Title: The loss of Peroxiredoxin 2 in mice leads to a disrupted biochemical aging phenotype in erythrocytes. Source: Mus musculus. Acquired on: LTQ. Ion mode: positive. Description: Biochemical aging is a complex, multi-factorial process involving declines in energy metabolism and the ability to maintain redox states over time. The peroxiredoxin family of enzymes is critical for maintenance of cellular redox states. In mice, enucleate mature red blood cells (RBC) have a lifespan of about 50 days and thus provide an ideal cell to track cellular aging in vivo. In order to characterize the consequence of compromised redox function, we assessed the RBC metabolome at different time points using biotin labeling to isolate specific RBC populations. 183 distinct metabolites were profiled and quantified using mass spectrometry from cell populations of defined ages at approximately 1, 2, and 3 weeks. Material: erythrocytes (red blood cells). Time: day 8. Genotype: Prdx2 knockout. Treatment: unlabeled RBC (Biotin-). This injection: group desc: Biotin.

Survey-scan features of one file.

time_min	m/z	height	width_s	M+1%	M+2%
0.99	526.9	2.8e4	10	15	-
0.99	233.2	1.1e4	4	-	-
0.99	382.1	7.1e3	2	-	-
1.00	219.1	6.0e4	2	14	-
1.00	484.3	4.3e4	4	28	6
1.00	224.1	1.8e4	3	-	-
1.00	274.1	7.5e3	3	-	-
1.00	133.1	3.4e4	2	-	-
1.01	218.1	1.2e4	4	-	-
1.03	130.1	5.2e4	2	-	-
1.03	437.2	1.5e4	2	26	18
1.04	329.3	6.9e3	11	-	-
1.05	428.0	4.0e4	11	-	-
1.05	242.2	8.4e3	5	-	-
1.05	407.1	3.9e4	2	34	23
1.05	178.1	1.4e4	15	-	-
1.05	194.1	7.8e3	3	-	-
1.06	487.1	2.3e4	2	20	20
1.08	535.1	1.1e4	1	50	28
1.08	429.1	1.0e4	3	-	-
1.08	315.0	9.4e3	4	-	-
1.08	275.3	8.1e3	3	-	-
1.08	353.9	7.5e3	5	-	-
1.09	563.7	2.8e4	2	53	14
1.09	229.3	1.9e4	2	-	-
1.09	192.1	1.9e4	3	-	-
1.09	208.0	1.5e4	3	-	-
1.09	230.1	1.5e4	3	-	-
1.09	275.9	1.5e4	2	-	-
1.09	231.1	1.4e4	2	-	-
1.09	356.9	1.4e4	3	-	-
1.09	356.1	8.8e3	3	-	-
1.09	318.0	8.1e3	3	-	-
1.10	256.1	4.2e4	2	23	-
1.10	158.2	2.0e4	3	-	-
1.10	226.1	1.5e4	3	-	-
1.10	481.9	1.1e4	2	39	-
1.10	372.1	9.1e3	7	-	-
1.10	385.9	9.0e3	1	-	-
1.10	446.9	7.7e3	3	-	-
